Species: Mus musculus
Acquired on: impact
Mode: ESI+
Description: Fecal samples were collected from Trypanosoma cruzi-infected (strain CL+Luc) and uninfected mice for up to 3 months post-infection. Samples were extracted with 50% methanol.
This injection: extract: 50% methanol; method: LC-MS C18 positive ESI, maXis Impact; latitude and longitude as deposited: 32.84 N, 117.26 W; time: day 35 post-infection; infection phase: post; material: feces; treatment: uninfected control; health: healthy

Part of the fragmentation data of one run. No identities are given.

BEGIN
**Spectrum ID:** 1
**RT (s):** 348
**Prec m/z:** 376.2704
m/z | rel_int
---: | ---:
121.106 | 57
125.076 | 53
133.107 | 63
135.121 | 70
147.122 | 73
208.147 | 215
209.133 | 556
210.135 | 61
218.133 | 184
219.118 | 57
275.179 | 270
292.205 | 930
293.189 | 520
294.192 | 88
302.189 | 999
303.191 | 169
357.283 | 81
358.251 | 97
END

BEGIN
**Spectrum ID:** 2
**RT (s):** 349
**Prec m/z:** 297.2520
m/z | rel_int
---: | ---:
79.060 | 244
81.075 | 579
91.061 | 245
93.075 | 482
95.091 | 999
105.075 | 189
107.091 | 342
109.106 | 540
121.105 | 510
123.121 | 243
133.107 | 342
135.121 | 413
145.105 | 219
147.122 | 189
151.117 | 178
161.139 | 236
261.225 | 244
279.234 | 286
END

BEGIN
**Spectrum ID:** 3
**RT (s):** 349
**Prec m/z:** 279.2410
m/z | rel_int
---: | ---:
79.062 | 278
81.075 | 616
91.061 | 228
93.075 | 447
95.091 | 999
105.075 | 235
107.091 | 430
109.106 | 489
119.090 | 254
121.105 | 389
131.091 | 204
133.106 | 259
135.121 | 266
145.105 | 260
147.121 | 361
149.137 | 266
161.137 | 287
225.137 | 320
END

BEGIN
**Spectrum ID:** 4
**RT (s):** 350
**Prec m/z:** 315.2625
m/z | rel_int
---: | ---:
67.060 | 208
81.076 | 646
93.075 | 378
95.091 | 999
107.091 | 409
109.106 | 783
119.091 | 216
121.106 | 398
123.121 | 264
133.106 | 228
135.121 | 391
145.105 | 209
147.121 | 258
149.137 | 177
155.111 | 200
161.137 | 269
261.225 | 228
279.235 | 202
END

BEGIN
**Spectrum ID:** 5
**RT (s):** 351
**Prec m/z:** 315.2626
m/z | rel_int
---: | ---:
81.076 | 874
91.059 | 278
93.075 | 486
95.090 | 999
107.091 | 536
109.106 | 912
119.091 | 318
121.106 | 540
123.121 | 339
131.089 | 228
133.107 | 280
135.120 | 424
147.122 | 271
155.111 | 247
159.121 | 224
161.138 | 288
261.226 | 261
279.235 | 270
END

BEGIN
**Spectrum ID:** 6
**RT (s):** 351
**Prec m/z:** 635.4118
m/z | rel_int
---: | ---:
131.075 | 35
337.238 | 49
563.378 | 999
564.381 | 317
565.385 | 57
END

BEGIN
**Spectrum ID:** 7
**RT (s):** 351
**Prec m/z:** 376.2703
m/z | rel_int
---: | ---:
107.090 | 353
109.106 | 434
119.090 | 365
121.106 | 384
133.105 | 477
135.122 | 820
147.121 | 731
149.136 | 387
161.137 | 681
175.150 | 323
209.132 | 445
215.185 | 372
292.205 | 816
293.191 | 405
302.189 | 718
339.269 | 525
357.280 | 999
358.285 | 485
END

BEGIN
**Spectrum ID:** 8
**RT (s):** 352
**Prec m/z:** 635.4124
m/z | rel_int
---: | ---:
563.378 | 999
564.381 | 296
565.381 | 51
END

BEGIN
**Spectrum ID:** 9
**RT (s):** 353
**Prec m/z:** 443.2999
m/z | rel_int
---: | ---:
85.034 | 999
95.091 | 327
121.107 | 241
133.106 | 297
135.121 | 279
147.121 | 266
149.100 | 404
149.136 | 221
153.104 | 597
157.104 | 355
161.137 | 247
162.115 | 531
173.138 | 402
175.115 | 246
235.108 | 563
425.278 | 297
440.320 | 207
441.328 | 224
END

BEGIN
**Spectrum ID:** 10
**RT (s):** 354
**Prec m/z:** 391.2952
m/z | rel_int
---: | ---:
107.090 | 111
133.106 | 126
145.106 | 592
147.121 | 180
149.137 | 229
159.121 | 160
161.136 | 115
199.152 | 235
201.168 | 168
213.167 | 163
215.183 | 206
309.261 | 999
310.264 | 248
319.246 | 102
337.255 | 244
355.266 | 546
356.269 | 136
376.263 | 108
END

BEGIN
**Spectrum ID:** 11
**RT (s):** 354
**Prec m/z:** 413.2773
m/z | rel_int
---: | ---:
95.091 | 389
107.090 | 351
109.107 | 359
133.105 | 368
135.122 | 525
145.106 | 538
147.121 | 485
149.137 | 484
159.121 | 361
161.136 | 396
175.150 | 343
199.151 | 285
215.184 | 384
355.265 | 580
357.282 | 999
392.750 | 370
401.760 | 346
411.217 | 402
END

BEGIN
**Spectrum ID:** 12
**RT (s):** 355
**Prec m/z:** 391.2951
m/z | rel_int
---: | ---:
107.090 | 139
133.106 | 135
145.106 | 628
147.121 | 198
149.137 | 267
159.122 | 187
161.138 | 130
199.152 | 257
201.167 | 176
213.167 | 170
215.184 | 244
227.182 | 110
309.261 | 999
310.264 | 264
319.244 | 114
337.256 | 250
355.266 | 525
356.270 | 148
END

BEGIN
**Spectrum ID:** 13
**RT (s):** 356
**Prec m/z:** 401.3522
m/z | rel_int
---: | ---:
107.089 | 281
109.105 | 314
119.091 | 310
121.105 | 316
127.116 | 341
133.106 | 317
135.121 | 562
147.121 | 517
149.137 | 404
161.137 | 581
163.153 | 280
175.152 | 322
201.167 | 475
203.182 | 316
215.183 | 456
365.324 | 397
383.333 | 999
384.336 | 300
END

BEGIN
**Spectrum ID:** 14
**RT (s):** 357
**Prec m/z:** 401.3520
m/z | rel_int
---: | ---:
107.090 | 367
109.106 | 397
121.106 | 499
127.116 | 290
133.106 | 447
135.122 | 662
145.106 | 303
147.121 | 785
149.137 | 449
159.120 | 317
161.137 | 703
163.153 | 294
175.153 | 364
189.168 | 340
201.167 | 451
215.183 | 436
365.323 | 457
383.333 | 999
END

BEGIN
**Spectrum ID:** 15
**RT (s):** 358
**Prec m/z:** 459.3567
m/z | rel_int
---: | ---:
85.033 | 273
95.090 | 241
105.074 | 181
133.106 | 208
135.122 | 195
145.103 | 220
147.122 | 382
149.101 | 999
149.139 | 176
161.136 | 241
175.114 | 192
187.155 | 214
189.133 | 411
439.291 | 199
441.331 | 227
456.337 | 197
457.268 | 170
457.304 | 550
END

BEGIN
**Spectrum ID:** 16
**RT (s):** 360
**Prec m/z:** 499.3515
m/z | rel_int
---: | ---:
119.089 | 89
135.121 | 72
149.099 | 81
165.096 | 257
189.130 | 67
335.191 | 87
335.256 | 81
336.194 | 83
353.208 | 74
354.204 | 70
367.213 | 240
368.218 | 162
377.202 | 151
385.226 | 83
386.232 | 77
409.355 | 71
481.326 | 111
497.324 | 999
END

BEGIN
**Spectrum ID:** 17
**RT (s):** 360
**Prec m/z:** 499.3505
m/z | rel_int
---: | ---:
84.085 | 134
119.091 | 138
133.105 | 170
147.119 | 99
149.102 | 189
161.138 | 85
165.096 | 183
335.192 | 107
353.203 | 90
354.208 | 87
367.221 | 276
368.218 | 130
377.202 | 126
385.228 | 117
386.231 | 181
479.277 | 97
481.341 | 93
497.321 | 999
END

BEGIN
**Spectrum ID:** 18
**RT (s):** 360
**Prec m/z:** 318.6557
m/z | rel_int
---: | ---:
119.090 | 131
133.106 | 93
145.104 | 137
161.136 | 95
165.095 | 95
187.150 | 100
202.023 | 122
220.029 | 166
222.010 | 189
238.044 | 169
239.183 | 93
246.012 | 175
254.035 | 112
254.208 | 90
256.052 | 221
264.021 | 356
282.031 | 999
300.043 | 158
END

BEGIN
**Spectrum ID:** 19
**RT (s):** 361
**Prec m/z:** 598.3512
m/z | rel_int
---: | ---:
146.064 | 459
147.067 | 57
162.059 | 975
163.061 | 90
190.054 | 696
191.056 | 54
208.064 | 999
209.067 | 144
213.167 | 39
227.183 | 35
259.175 | 31
311.141 | 35
319.241 | 37
337.255 | 67
355.265 | 832
356.269 | 241
462.270 | 60
END

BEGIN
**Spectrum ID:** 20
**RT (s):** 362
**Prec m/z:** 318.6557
m/z | rel_int
---: | ---:
119.089 | 116
145.107 | 175
147.123 | 121
185.136 | 102
202.022 | 109
204.000 | 179
210.047 | 114
220.033 | 159
222.011 | 127
238.042 | 246
240.021 | 147
246.010 | 144
254.039 | 158
256.054 | 278
264.021 | 493
282.033 | 999
283.036 | 115
300.040 | 164
END

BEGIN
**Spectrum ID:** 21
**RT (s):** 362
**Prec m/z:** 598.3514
m/z | rel_int
---: | ---:
146.064 | 429
147.066 | 34
162.059 | 999
163.063 | 106
190.053 | 670
191.056 | 83
208.064 | 968
209.067 | 110
245.157 | 62
297.127 | 44
311.140 | 37
337.257 | 66
355.266 | 864
356.269 | 234
462.268 | 57
END

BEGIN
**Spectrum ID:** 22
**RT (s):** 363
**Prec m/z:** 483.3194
m/z | rel_int
---: | ---:
95.091 | 119
121.107 | 146
133.107 | 126
145.106 | 168
147.122 | 150
149.101 | 999
175.115 | 129
189.132 | 412
203.146 | 188
209.118 | 182
333.241 | 350
409.347 | 239
427.357 | 119
460.204 | 162
465.300 | 368
466.300 | 123
478.212 | 197
481.296 | 334
END

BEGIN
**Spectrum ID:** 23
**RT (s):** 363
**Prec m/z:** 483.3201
m/z | rel_int
---: | ---:
95.090 | 92
109.107 | 103
135.121 | 102
147.123 | 95
149.100 | 999
149.135 | 95
150.104 | 120
159.122 | 93
161.136 | 104
175.115 | 123
189.131 | 430
333.241 | 306
334.242 | 92
409.347 | 166
460.210 | 128
465.294 | 215
478.214 | 104
481.294 | 378
END

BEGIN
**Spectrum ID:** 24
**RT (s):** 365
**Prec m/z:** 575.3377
m/z | rel_int
---: | ---:
116.075 | 53
124.116 | 116
135.124 | 38
158.102 | 97
172.118 | 105
206.103 | 82
229.159 | 85
271.183 | 999
272.187 | 239
273.191 | 35
299.179 | 409
300.182 | 78
319.186 | 321
320.190 | 94
347.182 | 136
412.260 | 137
413.269 | 58
507.304 | 36
END

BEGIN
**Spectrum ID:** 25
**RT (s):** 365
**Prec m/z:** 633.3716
m/z | rel_int
---: | ---:
85.034 | 999
105.075 | 196
117.076 | 222
119.091 | 219
122.032 | 419
130.090 | 681
131.090 | 258
133.106 | 218
144.106 | 642
145.108 | 242
148.101 | 195
159.121 | 217
164.043 | 252
274.115 | 350
411.258 | 344
504.316 | 241
563.379 | 706
564.379 | 228
END

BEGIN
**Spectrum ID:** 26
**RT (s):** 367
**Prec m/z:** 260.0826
m/z | rel_int
---: | ---:
130.069 | 36
158.065 | 36
159.073 | 43
175.048 | 59
200.074 | 73
202.037 | 36
203.044 | 232
204.049 | 45
212.074 | 47
216.052 | 180
217.057 | 38
228.052 | 48
230.031 | 124
245.054 | 999
246.057 | 108
247.049 | 34
END

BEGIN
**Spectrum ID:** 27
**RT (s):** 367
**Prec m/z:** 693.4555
m/z | rel_int
---: | ---:
131.075 | 75
621.419 | 999
622.422 | 290
623.427 | 70
END

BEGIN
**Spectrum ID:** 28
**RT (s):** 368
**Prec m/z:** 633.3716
m/z | rel_int
---: | ---:
85.034 | 951
117.075 | 378
130.055 | 298
130.090 | 935
131.089 | 277
133.105 | 371
144.105 | 607
147.122 | 266
148.103 | 242
164.041 | 358
243.153 | 253
274.112 | 537
357.280 | 253
374.227 | 494
411.254 | 486
472.347 | 312
504.309 | 242
563.381 | 999
END

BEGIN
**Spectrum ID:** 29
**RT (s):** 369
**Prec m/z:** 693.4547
m/z | rel_int
---: | ---:
131.074 | 64
621.419 | 999
622.423 | 328
623.424 | 69
END

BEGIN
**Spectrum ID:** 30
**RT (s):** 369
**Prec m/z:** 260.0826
m/z | rel_int
---: | ---:
149.102 | 30
159.073 | 46
175.047 | 32
200.075 | 66
203.043 | 215
212.074 | 55
216.052 | 163
228.050 | 56
230.030 | 117
245.054 | 999
246.058 | 97
260.079 | 79
END

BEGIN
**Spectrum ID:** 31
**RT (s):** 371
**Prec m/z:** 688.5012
m/z | rel_int
---: | ---:
103.080 | 136
117.095 | 66
131.075 | 999
132.078 | 51
175.139 | 73
189.115 | 104
233.178 | 42
247.156 | 70
305.200 | 44
357.281 | 130
621.418 | 331
671.453 | 35
685.457 | 41
END

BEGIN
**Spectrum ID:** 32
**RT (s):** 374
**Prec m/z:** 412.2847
m/z | rel_int
---: | ---:
95.091 | 92
107.091 | 133
121.106 | 95
133.106 | 148
135.122 | 171
147.121 | 159
149.137 | 144
161.137 | 154
175.153 | 104
195.143 | 92
201.169 | 89
215.184 | 154
243.215 | 93
247.174 | 148
261.189 | 88
275.204 | 90
357.281 | 999
358.285 | 263
END

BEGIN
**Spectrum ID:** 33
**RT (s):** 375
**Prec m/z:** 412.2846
m/z | rel_int
---: | ---:
95.091 | 78
107.091 | 130
121.105 | 135
133.106 | 118
135.123 | 211
147.120 | 142
149.138 | 140
161.138 | 153
163.154 | 102
175.153 | 119
195.142 | 107
215.184 | 163
243.214 | 112
247.173 | 152
275.205 | 100
357.282 | 999
358.285 | 175
395.230 | 97
END

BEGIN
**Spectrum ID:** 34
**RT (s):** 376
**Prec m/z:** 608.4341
m/z | rel_int
---: | ---:
135.122 | 36
165.096 | 67
215.183 | 42
221.158 | 43
261.187 | 37
275.204 | 40
357.282 | 999
358.285 | 284
359.289 | 45
431.248 | 156
432.254 | 43
447.244 | 116
448.251 | 40
449.260 | 417
450.264 | 117
465.256 | 39
467.270 | 223
468.275 | 51
END

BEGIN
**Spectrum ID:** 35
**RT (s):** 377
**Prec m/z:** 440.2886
m/z | rel_int
---: | ---:
95.092 | 78
109.107 | 58
127.118 | 61
133.106 | 57
135.121 | 56
149.101 | 208
149.137 | 49
161.136 | 49
185.136 | 54
189.131 | 95
215.182 | 56
268.267 | 168
299.262 | 999
300.267 | 203
357.283 | 152
358.285 | 64
437.353 | 104
438.354 | 96
END

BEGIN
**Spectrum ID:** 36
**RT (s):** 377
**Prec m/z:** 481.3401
m/z | rel_int
---: | ---:
147.120 | 63
149.100 | 225
184.076 | 242
189.134 | 81
191.109 | 95
306.282 | 999
307.286 | 416
313.217 | 116
341.211 | 115
357.283 | 62
397.272 | 391
398.277 | 119
431.250 | 61
432.255 | 50
437.268 | 195
450.268 | 96
468.275 | 67
479.278 | 98
END

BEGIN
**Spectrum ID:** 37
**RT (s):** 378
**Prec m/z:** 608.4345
m/z | rel_int
---: | ---:
165.096 | 131
175.153 | 54
214.051 | 143
215.055 | 65
261.191 | 56
275.205 | 42
339.271 | 39
357.282 | 999
358.286 | 276
414.271 | 39
431.250 | 176
447.248 | 131
449.259 | 390
450.264 | 128
465.254 | 47
467.270 | 165
605.334 | 163
606.332 | 57
END

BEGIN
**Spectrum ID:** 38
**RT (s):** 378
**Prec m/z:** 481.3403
m/z | rel_int
---: | ---:
107.092 | 61
109.107 | 70
147.120 | 67
149.101 | 273
184.077 | 317
189.130 | 118
191.110 | 101
306.283 | 999
307.285 | 281
313.219 | 131
341.212 | 111
397.272 | 456
398.276 | 120
414.245 | 71
432.253 | 95
437.270 | 239
438.270 | 68
479.278 | 128
END

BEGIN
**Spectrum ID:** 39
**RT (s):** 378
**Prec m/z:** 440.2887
m/z | rel_int
---: | ---:
81.075 | 50
109.105 | 104
119.090 | 41
121.104 | 59
135.121 | 79
149.100 | 193
155.015 | 48
158.096 | 50
159.122 | 60
161.138 | 47
175.118 | 71
189.130 | 116
268.267 | 148
299.261 | 999
300.265 | 270
357.281 | 43
437.351 | 121
438.351 | 99
END

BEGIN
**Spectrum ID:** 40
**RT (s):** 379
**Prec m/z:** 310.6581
m/z | rel_int
---: | ---:
121.106 | 79
123.049 | 166
133.106 | 99
145.106 | 121
157.105 | 82
159.121 | 102
186.026 | 107
202.022 | 187
204.037 | 134
220.032 | 260
222.047 | 221
230.016 | 230
238.041 | 438
240.057 | 259
248.026 | 533
266.037 | 999
284.048 | 138
293.216 | 106
END

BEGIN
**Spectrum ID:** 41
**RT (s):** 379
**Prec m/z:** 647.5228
m/z | rel_int
---: | ---:
95.091 | 77
109.107 | 75
123.121 | 56
135.122 | 43
137.136 | 39
147.122 | 38
179.147 | 34
243.214 | 49
261.224 | 210
262.230 | 48
279.235 | 999
280.238 | 191
297.245 | 267
298.248 | 75
315.258 | 35
END

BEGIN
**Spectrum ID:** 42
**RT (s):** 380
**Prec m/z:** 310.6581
m/z | rel_int
---: | ---:
119.090 | 86
123.049 | 212
145.105 | 139
147.121 | 122
159.121 | 100
186.027 | 77
199.151 | 91
202.021 | 169
204.038 | 91
220.032 | 277
222.046 | 282
230.017 | 213
238.042 | 381
240.058 | 291
248.027 | 486
266.037 | 999
267.039 | 159
284.047 | 204
END

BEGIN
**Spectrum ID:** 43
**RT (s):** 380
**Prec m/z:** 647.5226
m/z | rel_int
---: | ---:
95.091 | 50
109.107 | 54
121.104 | 34
123.121 | 81
135.122 | 40
137.138 | 50
149.137 | 33
161.138 | 38
195.141 | 36
243.214 | 46
261.224 | 208
262.227 | 33
279.235 | 999
280.238 | 203
297.245 | 294
298.250 | 60
315.255 | 41
END

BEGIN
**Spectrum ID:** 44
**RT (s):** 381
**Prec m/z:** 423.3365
m/z | rel_int
---: | ---:
93.076 | 50
95.091 | 57
105.074 | 50
107.091 | 70
109.105 | 81
121.106 | 56
123.049 | 174
123.123 | 48
137.065 | 129
145.106 | 56
147.120 | 57
149.101 | 999
149.138 | 128
150.104 | 154
159.122 | 78
175.116 | 45
189.132 | 158
203.148 | 64
END

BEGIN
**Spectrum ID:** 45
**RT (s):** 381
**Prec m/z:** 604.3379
m/z | rel_int
---: | ---:
146.064 | 48
192.069 | 51
214.051 | 999
215.054 | 153
355.264 | 58
356.270 | 31
413.268 | 414
414.272 | 105
431.277 | 42
END

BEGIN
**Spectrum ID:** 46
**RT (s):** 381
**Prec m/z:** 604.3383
m/z | rel_int
---: | ---:
146.064 | 38
174.058 | 43
192.071 | 43
214.051 | 999
215.055 | 134
355.267 | 49
413.269 | 398
414.272 | 97
431.279 | 37
END

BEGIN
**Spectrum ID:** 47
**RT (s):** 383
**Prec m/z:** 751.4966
m/z | rel_int
---: | ---:
131.075 | 92
679.461 | 999
680.467 | 377
681.474 | 94
END

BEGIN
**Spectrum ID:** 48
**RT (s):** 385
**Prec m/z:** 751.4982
m/z | rel_int
---: | ---:
131.075 | 140
679.460 | 999
680.464 | 289
END

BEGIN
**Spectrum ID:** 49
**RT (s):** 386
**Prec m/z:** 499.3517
m/z | rel_int
---: | ---:
104.112 | 35
121.106 | 53
149.099 | 39
187.041 | 35
317.247 | 33
333.243 | 203
334.242 | 39
337.202 | 35
337.281 | 53
457.234 | 186
458.237 | 41
461.292 | 176
461.793 | 73
462.264 | 34
479.318 | 37
496.316 | 68
497.313 | 999
497.805 | 336
END

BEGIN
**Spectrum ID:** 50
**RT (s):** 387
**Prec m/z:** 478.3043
m/z | rel_int
---: | ---:
81.076 | 58
95.090 | 82
104.111 | 67
107.091 | 71
125.001 | 55
149.100 | 197
149.136 | 67
155.014 | 61
165.097 | 70
184.078 | 198
189.132 | 103
306.283 | 266
307.288 | 74
337.277 | 999
338.278 | 282
411.324 | 62
475.290 | 180
475.794 | 149
END

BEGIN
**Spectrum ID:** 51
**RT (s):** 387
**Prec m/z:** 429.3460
m/z | rel_int
---: | ---:
95.091 | 216
107.091 | 179
119.092 | 195
133.106 | 204
135.084 | 197
135.121 | 194
145.106 | 224
147.120 | 262
157.106 | 140
159.121 | 275
161.101 | 153
161.136 | 199
175.116 | 287
227.185 | 155
241.199 | 234
255.213 | 242
411.326 | 999
412.331 | 393
END

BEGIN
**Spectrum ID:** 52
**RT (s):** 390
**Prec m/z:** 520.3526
m/z | rel_int
---: | ---:
86.102 | 53
104.112 | 239
125.004 | 70
184.077 | 999
185.080 | 60
502.331 | 35
END

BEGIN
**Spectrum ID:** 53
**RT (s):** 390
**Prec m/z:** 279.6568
m/z | rel_int
---: | ---:
86.102 | 205
95.090 | 105
104.112 | 569
112.995 | 242
125.005 | 312
131.006 | 201
136.936 | 202
149.021 | 180
154.946 | 182
162.952 | 118
172.955 | 214
180.962 | 242
184.077 | 999
190.966 | 153
198.972 | 222
210.971 | 109
216.982 | 304
228.982 | 168
END

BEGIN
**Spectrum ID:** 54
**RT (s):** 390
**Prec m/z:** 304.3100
m/z | rel_int
---: | ---:
81.077 | 33
91.060 | 792
92.066 | 75
95.090 | 39
119.092 | 44
131.005 | 34
149.015 | 40
156.043 | 43
165.033 | 31
212.241 | 999
213.245 | 163
END

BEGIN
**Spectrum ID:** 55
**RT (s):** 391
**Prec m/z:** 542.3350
m/z | rel_int
---: | ---:
86.101 | 54
104.112 | 412
146.986 | 194
166.089 | 37
184.077 | 397
337.274 | 122
473.197 | 45
483.249 | 999
484.255 | 226
485.251 | 36
502.333 | 37
539.306 | 37
END

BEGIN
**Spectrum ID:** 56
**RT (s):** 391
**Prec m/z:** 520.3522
m/z | rel_int
---: | ---:
86.102 | 54
104.112 | 237
125.004 | 63
184.077 | 999
185.081 | 68
258.113 | 31
337.276 | 31
502.331 | 38
END

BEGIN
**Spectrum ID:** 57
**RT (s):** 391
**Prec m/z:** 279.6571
m/z | rel_int
---: | ---:
86.101 | 102
95.091 | 104
104.112 | 481
112.996 | 237
125.004 | 299
131.005 | 267
136.937 | 146
139.037 | 115
149.017 | 171
154.946 | 278
162.951 | 127
172.957 | 167
180.961 | 258
184.077 | 999
190.967 | 132
198.972 | 430
216.982 | 312
228.981 | 162
END

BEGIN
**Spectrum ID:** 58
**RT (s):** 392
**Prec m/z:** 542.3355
m/z | rel_int
---: | ---:
86.101 | 80
95.091 | 54
104.112 | 539
121.105 | 38
145.104 | 41
146.986 | 248
184.077 | 486
337.276 | 169
338.280 | 44
359.267 | 39
367.339 | 37
395.487 | 58
421.125 | 120
439.222 | 36
451.493 | 37
483.250 | 999
484.252 | 305
485.255 | 52
END

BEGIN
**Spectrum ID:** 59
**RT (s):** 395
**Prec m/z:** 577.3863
m/z | rel_int
---: | ---:
97.070 | 126
109.070 | 170
141.023 | 462
147.121 | 46
149.101 | 66
159.033 | 101
203.146 | 102
239.183 | 51
253.198 | 80
257.193 | 291
271.209 | 184
299.240 | 47
365.322 | 121
383.333 | 999
384.337 | 310
385.342 | 53
401.344 | 272
402.349 | 89
END

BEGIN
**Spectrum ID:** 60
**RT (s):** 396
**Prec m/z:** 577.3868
m/z | rel_int
---: | ---:
97.070 | 142
109.070 | 184
141.022 | 535
149.100 | 67
159.033 | 102
159.120 | 55
203.146 | 73
217.163 | 53
253.198 | 77
257.193 | 311
258.196 | 66
271.209 | 152
365.323 | 129
366.325 | 53
383.333 | 999
384.337 | 339
401.345 | 257
402.346 | 93
END

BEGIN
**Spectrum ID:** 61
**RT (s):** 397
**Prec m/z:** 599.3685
m/z | rel_int
---: | ---:
146.065 | 75
162.059 | 87
163.005 | 79
199.026 | 319
208.067 | 79
217.036 | 443
337.260 | 80
369.282 | 71
405.314 | 195
423.327 | 999
424.332 | 350
441.337 | 476
442.340 | 188
462.267 | 177
465.333 | 79
596.833 | 457
597.339 | 297
597.838 | 165
END

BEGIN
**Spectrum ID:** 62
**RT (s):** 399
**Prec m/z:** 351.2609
m/z | rel_int
---: | ---:
95.091 | 88
98.980 | 175
109.107 | 77
116.990 | 76
121.035 | 77
123.048 | 999
131.005 | 69
134.999 | 71
135.086 | 79
151.044 | 103
163.079 | 72
179.039 | 74
190.988 | 74
209.001 | 142
305.245 | 83
333.240 | 119
349.187 | 103
349.237 | 457
END

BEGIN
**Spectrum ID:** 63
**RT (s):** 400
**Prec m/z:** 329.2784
m/z | rel_int
---: | ---:
81.075 | 659
91.060 | 203
93.076 | 479
95.091 | 999
107.091 | 240
109.106 | 846
121.105 | 369
123.121 | 316
131.090 | 272
133.105 | 193
135.121 | 392
145.106 | 263
147.120 | 323
155.112 | 303
159.120 | 247
161.138 | 279
261.225 | 393
279.235 | 324
END

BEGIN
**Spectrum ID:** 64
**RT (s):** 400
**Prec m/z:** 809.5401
m/z | rel_int
---: | ---:
131.075 | 479
351.256 | 172
483.308 | 233
737.502 | 999
738.513 | 362
END

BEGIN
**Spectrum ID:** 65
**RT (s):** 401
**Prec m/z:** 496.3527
m/z | rel_int
---: | ---:
86.101 | 40
104.112 | 197
125.004 | 73
184.077 | 999
185.081 | 57
313.276 | 47
478.329 | 37
END

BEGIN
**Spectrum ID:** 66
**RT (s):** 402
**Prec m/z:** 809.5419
m/z | rel_int
---: | ---:
131.075 | 453
351.256 | 242
483.307 | 281
737.504 | 999
738.506 | 355
END

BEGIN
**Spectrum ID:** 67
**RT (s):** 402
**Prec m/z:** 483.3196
m/z | rel_int
---: | ---:
95.092 | 40
149.104 | 64
189.129 | 46
308.299 | 149
309.301 | 117
333.243 | 87
339.291 | 33
397.274 | 30
481.330 | 999
END

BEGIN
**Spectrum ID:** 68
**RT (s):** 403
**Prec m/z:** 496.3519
m/z | rel_int
---: | ---:
86.102 | 48
104.112 | 237
125.004 | 68
184.077 | 999
185.081 | 63
258.114 | 33
313.277 | 51
478.331 | 42
END

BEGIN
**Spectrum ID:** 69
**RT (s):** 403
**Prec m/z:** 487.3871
m/z | rel_int
---: | ---:
95.090 | 205
121.104 | 147
147.119 | 263
149.100 | 202
159.121 | 159
165.097 | 272
171.121 | 200
173.136 | 193
313.280 | 200
327.236 | 203
419.177 | 236
423.328 | 371
424.331 | 147
441.342 | 814
442.343 | 190
484.345 | 999
485.322 | 592
485.350 | 600
END

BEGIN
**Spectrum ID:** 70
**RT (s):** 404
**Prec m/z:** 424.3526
m/z | rel_int
---: | ---:
83.089 | 118
85.033 | 999
86.036 | 124
109.107 | 128
119.091 | 122
121.105 | 119
133.106 | 196
135.120 | 144
144.106 | 246
149.101 | 953
149.137 | 124
151.078 | 301
189.131 | 323
191.109 | 270
263.241 | 153
317.188 | 128
335.192 | 689
353.202 | 562
END

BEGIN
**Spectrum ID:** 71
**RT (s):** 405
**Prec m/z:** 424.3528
m/z | rel_int
---: | ---:
85.034 | 614
95.091 | 118
121.106 | 91
133.104 | 137
135.120 | 121
144.105 | 127
149.100 | 999
150.105 | 99
151.080 | 170
161.138 | 96
175.116 | 186
187.116 | 88
189.133 | 398
203.146 | 107
317.182 | 120
335.191 | 594
336.197 | 125
353.203 | 403
END

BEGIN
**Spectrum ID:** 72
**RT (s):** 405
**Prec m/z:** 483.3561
m/z | rel_int
---: | ---:
121.106 | 31
133.106 | 32
149.098 | 63
165.095 | 36
184.077 | 34
189.133 | 34
308.295 | 128
309.301 | 44
313.281 | 61
463.282 | 43
480.282 | 41
481.330 | 999
END

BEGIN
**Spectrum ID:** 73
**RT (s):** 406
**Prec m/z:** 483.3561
m/z | rel_int
---: | ---:
107.090 | 36
119.091 | 48
135.118 | 49
137.139 | 40
149.102 | 69
159.121 | 43
308.298 | 183
309.295 | 46
333.241 | 94
339.292 | 94
340.295 | 56
397.280 | 59
464.291 | 49
480.273 | 40
481.329 | 999
END

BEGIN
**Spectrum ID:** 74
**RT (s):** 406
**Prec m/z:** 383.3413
m/z | rel_int
---: | ---:
81.076 | 393
105.076 | 411
107.089 | 329
119.091 | 315
121.106 | 342
131.090 | 302
133.106 | 800
135.120 | 333
145.105 | 999
147.121 | 718
149.137 | 277
157.106 | 842
159.122 | 845
161.137 | 473
173.136 | 466
199.152 | 302
213.168 | 330
365.324 | 606
END
